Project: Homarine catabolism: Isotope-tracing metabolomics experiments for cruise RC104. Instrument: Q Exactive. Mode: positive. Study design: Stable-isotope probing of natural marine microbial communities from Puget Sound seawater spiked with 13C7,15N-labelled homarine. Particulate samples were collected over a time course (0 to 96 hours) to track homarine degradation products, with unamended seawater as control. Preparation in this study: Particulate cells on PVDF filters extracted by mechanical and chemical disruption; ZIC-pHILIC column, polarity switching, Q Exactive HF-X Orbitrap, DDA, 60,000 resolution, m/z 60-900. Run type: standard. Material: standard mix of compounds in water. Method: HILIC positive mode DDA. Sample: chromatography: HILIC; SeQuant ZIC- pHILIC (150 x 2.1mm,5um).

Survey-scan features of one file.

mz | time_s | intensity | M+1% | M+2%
241.9987 | 999 | 1.1e4 | - | -
176.0253 | 999 | 9.7e3 | - | -
238.0347 | 999 | 9.6e3 | - | -
77.0392 | 999 | 8.6e3 | - | -
200.0341 | 999 | 8.1e3 | - | -
91.0295 | 1000 | 2.3e4 | - | -
178.0824 | 1000 | 1.8e4 | - | -
189.1232 | 1000 | 1.4e4 | - | -
91.5428 | 1000 | 1.4e4 | - | -
144.0654 | 1000 | 1.2e4 | - | -
111.5410 | 1000 | 1.2e4 | - | -
186.0541 | 1000 | 9.9e3 | - | -
244.0234 | 1000 | 9.6e3 | - | -
200.0446 | 1000 | 9.5e3 | - | -
97.0845 | 1000 | 9.4e3 | - | -
226.0238 | 1000 | 8.1e3 | - | -
142.0478 | 1002 | 1.4e4 | - | -
105.0743 | 1002 | 1.2e4 | - | -
409.9837 | 1002 | 1.1e4 | - | -
209.0700 | 1002 | 1.0e4 | - | -
134.1004 | 1002 | 9.9e3 | - | -
88.0892 | 1002 | 9.8e3 | - | -
96.0448 | 1002 | 9.6e3 | - | -
290.2684 | 1002 | 7.9e3 | - | -
226.1035 | 1003 | 3.4e4 | - | -
259.0081 | 1003 | 9.7e3 | - | -
106.0528 | 1003 | 9.5e3 | - | -
454.9600 | 1003 | 9.1e3 | - | -
207.0974 | 1005 | 3.1e4 | - | -
115.0867 | 1005 | 2.6e4 | - | -
114.0551 | 1005 | 1.5e4 | - | -
626.9090 | 1005 | 1.2e4 | - | -
153.0505 | 1005 | 1.1e4 | - | -
159.1127 | 1006 | 2.8e4 | - | -
98.0716 | 1006 | 1.2e4 | - | -
142.0862 | 1006 | 1.2e4 | - | -
114.0664 | 1006 | 1.1e4 | - | -
142.1225 | 1006 | 9.4e3 | - | -
226.1800 | 1006 | 9.1e3 | - | -
215.0888 | 1007 | 2.0e4 | - | -
183.1603 | 1007 | 1.4e4 | - | -
240.0140 | 1007 | 1.2e4 | - | -
99.0921 | 1007 | 7.8e3 | - | -
128.0706 | 1009 | 2.9e4 | - | -
196.0930 | 1009 | 1.9e4 | - | -
160.0227 | 1009 | 1.2e4 | - | -
304.2478 | 1009 | 1.1e4 | - | -
648.8848 | 1009 | 9.9e3 | - | -
237.1194 | 1009 | 9.6e3 | - | -
212.9382 | 1009 | 9.5e3 | - | -
100.0509 | 1009 | 8.5e3 | - | -
503.9107 | 1010 | 1.2e4 | - | -
208.0733 | 1010 | 9.5e3 | - | -
164.0277 | 1010 | 8.4e3 | - | -
240.9854 | 1010 | 8.3e3 | - | -
82.0657 | 1012 | 1.8e4 | - | -
177.0868 | 1012 | 1.2e4 | - | -
256.2631 | 1012 | 1.0e4 | - | -
257.1525 | 1012 | 8.7e3 | - | -
352.2590 | 1013 | 1.2e4 | - | -
126.0203 | 1013 | 9.0e3 | - | -
269.9737 | 1013 | 7.6e3 | - | -
114.0664 | 1015 | 1.4e4 | - | -
97.0400 | 1015 | 1.2e4 | - | -
164.0340 | 1015 | 7.8e3 | - | -
123.1123 | 1016 | 1.5e4 | - | -
308.9900 | 1016 | 1.2e4 | - | -
146.0810 | 1016 | 1.2e4 | - | -
229.9496 | 1016 | 1.1e4 | - | -
413.9961 | 1016 | 9.2e3 | - | -
384.4024 | 1016 | 9.2e3 | - | -
122.9684 | 1016 | 9.1e3 | - | -
158.1539 | 1016 | 8.4e3 | - | -
99.0556 | 1016 | 7.6e3 | - | -
215.0884 | 1017 | 2.7e4 | - | -
142.0478 | 1017 | 1.9e4 | - | -
524.8960 | 1017 | 1.1e4 | - | -
544.9370 | 1017 | 1.1e4 | - | -
226.1588 | 1017 | 9.8e3 | - | -
164.1052 | 1017 | 9.4e3 | - | -
236.9530 | 1017 | 8.9e3 | - | -
123.0655 | 1018 | 1.5e4 | - | -
186.0164 | 1018 | 8.0e3 | - | -
203.9932 | 1020 | 1.3e4 | - | -
167.0126 | 1020 | 9.2e3 | - | -
648.8844 | 1021 | 1.3e4 | - | -
73.0784 | 1023 | 9.9e3 | - | -
234.1849 | 1023 | 8.6e3 | - | -
75.0941 | 1023 | 8.3e3 | - | -
215.0887 | 1024 | 2.4e4 | - | -
319.1144 | 1024 | 1.6e4 | - | -
103.5513 | 1024 | 1.1e4 | - | -
181.9941 | 1024 | 8.6e3 | - | -
119.0358 | 1026 | 1.0e4 | - | -
350.0166 | 1026 | 8.0e3 | - | -
109.0763 | 1026 | 7.9e3 | - | -
101.0280 | 1028 | 1.0e4 | - | -
626.9087 | 1028 | 9.8e3 | - | -
243.0162 | 1029 | 1.3e4 | - | -
346.9495 | 1029 | 1.3e4 | - | -
127.0172 | 1029 | 1.0e4 | - | -
88.0890 | 1029 | 9.4e3 | - | -
390.9389 | 1029 | 8.5e3 | - | -
88.1125 | 1030 | 1.1e4 | - | -
153.0505 | 1030 | 1.1e4 | - | -
185.0577 | 1030 | 1.0e4 | - | -
115.0588 | 1032 | 2.8e4 | - | -
163.5247 | 1032 | 1.6e4 | - | -
164.6113 | 1032 | 1.3e4 | - | -
136.9707 | 1032 | 1.1e4 | - | -
353.9809 | 1032 | 1.0e4 | - | -
103.0869 | 1032 | 8.8e3 | - | -
225.9838 | 1032 | 8.8e3 | - | -
198.1276 | 1032 | 8.7e3 | - | -
72.0775 | 1033 | 1.3e4 | - | -
225.0372 | 1033 | 1.1e4 | - | -
316.9950 | 1033 | 1.1e4 | - | -
498.9144 | 1033 | 1.0e4 | - | -
301.9515 | 1033 | 8.6e3 | - | -
178.1589 | 1035 | 3.9e4 | - | -
294.9785 | 1035 | 1.0e4 | - | -
525.8926 | 1035 | 1.0e4 | - | -
194.0773 | 1035 | 9.3e3 | - | -
181.1625 | 1035 | 8.6e3 | - | -
212.9381 | 1036 | 1.2e4 | - | -
329.9637 | 1036 | 1.1e4 | - | -
223.0579 | 1036 | 8.2e3 | - | -
119.0397 | 1037 | 2.5e4 | - | -
125.1073 | 1037 | 1.1e4 | - | -
240.9854 | 1037 | 1.0e4 | - | -
186.0164 | 1037 | 8.5e3 | - | -
315.9983 | 1039 | 1.9e4 | - | -
226.0340 | 1039 | 1.2e4 | - | -
145.0275 | 1039 | 1.1e4 | - | -
142.0478 | 1040 | 1.7e4 | - | -
123.1122 | 1040 | 1.5e4 | - | -
289.9839 | 1040 | 1.0e4 | - | -
142.1226 | 1040 | 1.0e4 | - | -
165.0119 | 1040 | 9.6e3 | - | -
271.9736 | 1040 | 8.6e3 | - | -
88.0888 | 1040 | 7.6e3 | - | -
165.0302 | 1041 | 1.0e4 | - | -
112.0997 | 1041 | 1.0e4 | - | -
200.0341 | 1041 | 9.8e3 | - | -
229.9496 | 1041 | 8.4e3 | - | -
524.8962 | 1043 | 1.0e4 | - | -
358.2008 | 1043 | 7.8e3 | - | -
139.0281 | 1045 | 1.5e4 | - | -
142.0475 | 1045 | 1.3e4 | - | -
226.1587 | 1045 | 1.2e4 | - | -
642.8869 | 1045 | 1.1e4 | - | -
109.1014 | 1045 | 1.0e4 | - | -
329.9791 | 1045 | 1.0e4 | - | -
415.9811 | 1047 | 1.3e4 | - | -
88.0890 | 1047 | 1.1e4 | - | -
409.9838 | 1047 | 1.0e4 | - | -
164.0802 | 1048 | 3.0e4 | - | -
354.9772 | 1048 | 1.0e4 | - | -
172.1523 | 1048 | 9.6e3 | - | -
164.0338 | 1048 | 9.2e3 | - | -
114.0664 | 1048 | 9.0e3 | - | -
142.0479 | 1049 | 2.0e4 | - | -
158.1538 | 1049 | 1.0e4 | - | -
154.0048 | 1049 | 8.4e3 | - | -
149.1171 | 1051 | 1.1e4 | - | -
294.9784 | 1051 | 1.1e4 | - | -
124.0322 | 1051 | 8.2e3 | - | -
141.1133 | 1051 | 7.6e3 | - | -
181.0475 | 1052 | 3.8e4 | - | -
134.1175 | 1052 | 2.1e4 | - | -
112.0620 | 1052 | 1.2e4 | - | -
353.9807 | 1052 | 9.7e3 | - | -
350.0164 | 1052 | 8.3e3 | - | -
103.5510 | 1054 | 1.1e4 | - | -
416.9776 | 1055 | 1.3e4 | - | -
72.0853 | 1055 | 9.8e3 | - | -
83.0657 | 1055 | 9.8e3 | - | -
94.0513 | 1055 | 9.2e3 | - | -
151.1309 | 1056 | 1.1e4 | - | -
663.8610 | 1056 | 1.0e4 | - | -
139.0501 | 1056 | 1.0e4 | - | -
182.0278 | 1056 | 8.0e3 | - | -
345.9414 | 1057 | 1.8e4 | - | -
77.0392 | 1057 | 1.1e4 | - | -
145.0276 | 1057 | 9.4e3 | - | -
390.9392 | 1057 | 7.6e3 | - | -
500.9475 | 1059 | 1.3e4 | - | -
170.0268 | 1059 | 1.2e4 | - | -
172.1159 | 1059 | 1.0e4 | - | -
358.2010 | 1059 | 1.0e4 | - | -
208.0734 | 1059 | 9.8e3 | - | -
200.0341 | 1059 | 9.3e3 | - | -
120.0237 | 1059 | 8.2e3 | - | -
164.0531 | 1060 | 3.0e4 | - | -
123.0656 | 1060 | 1.5e4 | - | -
544.9373 | 1060 | 1.2e4 | - | -
354.9774 | 1060 | 1.1e4 | - | -
75.0941 | 1060 | 1.1e4 | - | -
115.5573 | 1061 | 3.5e4 | - | -
241.9990 | 1061 | 9.4e3 | - | -
280.0017 | 1061 | 9.4e3 | - | -
83.0560 | 1061 | 8.4e3 | - | -
74.0929 | 1061 | 8.0e3 | - | -
319.1146 | 1063 | 1.5e4 | - | -
123.0157 | 1063 | 1.5e4 | - | -
418.9516 | 1063 | 1.5e4 | - | -
100.0397 | 1063 | 9.7e3 | - | -
352.2590 | 1063 | 9.2e3 | - | -
346.9495 | 1064 | 1.2e4 | - | -
89.0602 | 1064 | 8.1e3 | - | -
396.3943 | 1064 | 8.1e3 | - | -
215.0890 | 1066 | 2.2e4 | - | -
123.3938 | 1066 | 1.9e4 | - | -
164.6113 | 1066 | 1.3e4 | - | -
394.0064 | 1066 | 1.2e4 | - | -
525.8928 | 1066 | 1.1e4 | - | -
101.0280 | 1066 | 1.1e4 | - | -
454.9602 | 1066 | 1.1e4 | - | -
122.9690 | 1066 | 9.5e3 | - | -
626.9089 | 1067 | 8.8e3 | - | -
199.0124 | 1067 | 8.6e3 | - | -
259.0080 | 1067 | 8.1e3 | - | -
135.0848 | 1068 | 1.8e4 | - | -
74.0328 | 1068 | 1.4e4 | - | -
135.1015 | 1068 | 1.3e4 | - | -
102.0553 | 1068 | 1.1e4 | - | -
269.1621 | 1068 | 9.6e3 | - | -
240.9854 | 1068 | 9.0e3 | - | -
223.0580 | 1068 | 7.8e3 | - | -
156.9905 | 1069 | 3.0e4 | - | -
73.0654 | 1069 | 1.1e4 | - | -
225.0372 | 1069 | 1.1e4 | - | -
122.9685 | 1069 | 1.1e4 | - | -
142.0479 | 1071 | 1.8e4 | - | -
123.0150 | 1071 | 1.6e4 | - | -
209.0700 | 1071 | 1.4e4 | - | -
274.2737 | 1072 | 1.2e4 | - | -
497.9180 | 1072 | 1.1e4 | - | -
141.0064 | 1072 | 8.9e3 | - | -
226.0239 | 1072 | 8.5e3 | - | -
288.9999 | 1073 | 1.2e4 | - | -
344.9550 | 1073 | 1.2e4 | - | -
280.9985 | 1073 | 1.2e4 | - | -
202.0396 | 1073 | 1.0e4 | - | -
253.9521 | 1073 | 1.0e4 | - | -
74.1011 | 1073 | 1.0e4 | - | -
94.0514 | 1073 | 8.8e3 | - | -
164.1058 | 1073 | 8.5e3 | - | -
158.1539 | 1073 | 8.2e3 | - | -
224.9872 | 1075 | 8.3e3 | - | -
503.9106 | 1076 | 1.3e4 | - | -
115.0589 | 1077 | 3.1e4 | - | -
500.9476 | 1077 | 1.2e4 | - | -
88.0888 | 1077 | 1.1e4 | - | -
470.9376 | 1077 | 1.0e4 | - | -
178.1224 | 1077 | 1.0e4 | - | -
316.9950 | 1077 | 8.7e3 | - | -
409.9838 | 1079 | 1.4e4 | - | -
138.9687 | 1079 | 1.0e4 | - | -
162.1276 | 1079 | 8.4e3 | - | -
128.9535 | 1080 | 3.9e4 | - | -
62.9824 | 1080 | 3.0e4 | - | -
123.0152 | 1080 | 1.5e4 | - | -
131.0815 | 1080 | 1.2e4 | - | -
186.0541 | 1080 | 1.1e4 | - | -
73.0784 | 1080 | 1.0e4 | - | -
140.0166 | 1080 | 8.7e3 | - | -
219.0472 | 1080 | 8.5e3 | - | -
303.9585 | 1080 | 8.5e3 | - | -
499.9511 | 1080 | 8.4e3 | - | -
375.1156 | 1080 | 8.4e3 | - | -
109.0763 | 1080 | 8.3e3 | - | -
181.1625 | 1082 | 7.7e3 | - | -
123.0656 | 1083 | 1.3e4 | - | -
238.0347 | 1083 | 1.3e4 | - | -
153.0505 | 1083 | 1.0e4 | - | -
120.0237 | 1083 | 8.3e3 | - | -
97.0400 | 1084 | 1.3e4 | - | -
512.8944 | 1084 | 1.0e4 | - | -
642.8869 | 1084 | 9.7e3 | - | -
114.0663 | 1084 | 8.3e3 | - | -
95.5427 | 1084 | 8.2e3 | - | -
480.9396 | 1084 | 7.6e3 | - | -
95.0859 | 1086 | 9.7e3 | - | -
434.9290 | 1087 | 9.5e3 | - | -
226.1588 | 1087 | 7.9e3 | - | -
319.1135 | 1089 | 1.4e4 | - | -
101.0349 | 1089 | 1.0e4 | - | -
274.2737 | 1089 | 9.3e3 | - | -
252.1439 | 1089 | 8.4e3 | - | -
118.1227 | 1089 | 7.6e3 | - | -
649.8812 | 1090 | 1.3e4 | - | -
99.9709 | 1090 | 1.1e4 | - | -
144.0309 | 1090 | 9.5e3 | - | -
181.9941 | 1090 | 7.7e3 | - | -
142.0478 | 1091 | 1.9e4 | - | -
123.3938 | 1091 | 1.7e4 | - | -
164.6112 | 1091 | 1.3e4 | - | -
358.2007 | 1091 | 1.0e4 | - | -
102.0553 | 1091 | 1.0e4 | - | -
158.1539 | 1091 | 9.8e3 | - | -
392.2871 | 1091 | 8.7e3 | - | -
185.0574 | 1091 | 7.6e3 | - | -
62.9824 | 1093 | 3.1e4 | - | -
142.0033 | 1093 | 1.4e4 | - | -
186.9439 | 1093 | 1.2e4 | - | -
259.0080 | 1093 | 1.0e4 | - | -
164.0280 | 1093 | 1.0e4 | - | -
162.1276 | 1093 | 9.1e3 | - | -
141.0219 | 1093 | 8.9e3 | - | -
228.0186 | 1093 | 8.8e3 | - | -
220.9193 | 1094 | 7.8e3 | - | -
165.0507 | 1096 | 3.5e4 | - | -
123.0072 | 1096 | 2.9e4 | - | -
165.0119 | 1096 | 9.3e3 | - | -
194.0773 | 1096 | 7.6e3 | - | -
142.0479 | 1097 | 2.0e4 | - | -
226.0239 | 1097 | 1.3e4 | - | -
163.9560 | 1097 | 7.8e3 | - | -
125.1073 | 1098 | 8.5e3 | - | -
256.9753 | 1098 | 8.2e3 | - | -
123.1122 | 1100 | 1.7e4 | - | -
154.0048 | 1103 | 1.1e4 | - | -
374.9615 | 1103 | 8.5e3 | - | -
525.8926 | 1104 | 1.0e4 | - | -
280.0018 | 1104 | 9.8e3 | - | -
524.8960 | 1104 | 9.5e3 | - | -
226.0529 | 1104 | 8.4e3 | - | -
115.0601 | 1105 | 2.1e4 | - | -
114.1045 | 1105 | 1.3e4 | - | -
83.0393 | 1105 | 1.2e4 | - | -
200.0446 | 1105 | 9.3e3 | - | -
236.9530 | 1105 | 7.6e3 | - | -
123.3940 | 1107 | 2.1e4 | - | -
123.0655 | 1107 | 1.7e4 | - | -
747.8301 | 1107 | 1.2e4 | - | -
153.0504 | 1107 | 9.6e3 | - | -
216.0050 | 1107 | 9.4e3 | - | -
162.9843 | 1107 | 8.5e3 | - | -
175.1228 | 1107 | 7.9e3 | - | -
113.0711 | 1108 | 1.1e4 | - | -
88.0890 | 1108 | 9.6e3 | - | -
162.1276 | 1108 | 8.0e3 | - | -
294.9785 | 1110 | 1.0e4 | - | -
89.0795 | 1111 | 1.3e4 | - | -
97.0845 | 1111 | 1.1e4 | - | -
123.0556 | 1111 | 1.0e4 | - | -
138.0661 | 1111 | 8.1e3 | - | -
222.0239 | 1112 | 1.3e4 | - | -
212.9382 | 1112 | 1.0e4 | - | -
304.9364 | 1112 | 9.8e3 | - | -
257.1526 | 1112 | 9.0e3 | - | -
141.0220 | 1112 | 8.4e3 | - | -
144.1017 | 1112 | 8.0e3 | - | -
164.6116 | 1114 | 1.1e4 | - | -
226.1588 | 1114 | 1.0e4 | - | -
500.9475 | 1114 | 9.7e3 | - | -
268.9768 | 1114 | 8.6e3 | - | -
74.5311 | 1115 | 1.5e4 | - | -
289.9839 | 1115 | 1.1e4 | - | -
498.9143 | 1116 | 1.2e4 | - | -
253.9521 | 1116 | 9.3e3 | - | -
160.0226 | 1116 | 8.9e3 | - | -
156.9851 | 1116 | 7.7e3 | - | -
228.2320 | 1118 | 1.2e4 | - | -
208.0734 | 1118 | 8.9e3 | - | -
227.0623 | 1118 | 8.1e3 | - | -
238.0347 | 1119 | 1.3e4 | - | -
642.8867 | 1119 | 9.2e3 | - | -
103.5512 | 1121 | 1.2e4 | - | -
330.9750 | 1121 | 1.2e4 | - | -
352.2590 | 1121 | 1.0e4 | - | -
254.9653 | 1121 | 9.0e3 | - | -
138.1025 | 1122 | 3.2e4 | - | -
88.0891 | 1124 | 1.1e4 | - | -
229.9496 | 1124 | 9.8e3 | - | -
216.0052 | 1124 | 7.7e3 | - | -
95.0859 | 1124 | 7.6e3 | - | -
329.9785 | 1125 | 1.1e4 | - | -
102.0553 | 1125 | 1.0e4 | - | -
122.9688 | 1125 | 9.3e3 | - | -
375.1158 | 1125 | 8.3e3 | - | -
241.0224 | 1125 | 8.2e3 | - | -
119.0397 | 1126 | 3.4e4 | - | -
186.0541 | 1126 | 1.1e4 | - | -
416.9776 | 1126 | 1.1e4 | - | -
109.1014 | 1126 | 9.2e3 | - | -
142.0479 | 1128 | 2.2e4 | - | -
274.2737 | 1128 | 1.1e4 | - | -
199.1691 | 1128 | 9.6e3 | - | -
648.8844 | 1128 | 8.7e3 | - | -
123.3939 | 1129 | 2.1e4 | - | -
170.0268 | 1129 | 1.0e4 | - | -
104.0306 | 1129 | 7.8e3 | - | -
153.0505 | 1130 | 1.1e4 | - | -
301.9516 | 1130 | 1.1e4 | - | -
125.1073 | 1130 | 1.0e4 | - | -
112.0997 | 1130 | 1.0e4 | - | -
115.0868 | 1130 | 9.1e3 | - | -
151.1309 | 1132 | 1.1e4 | - | -
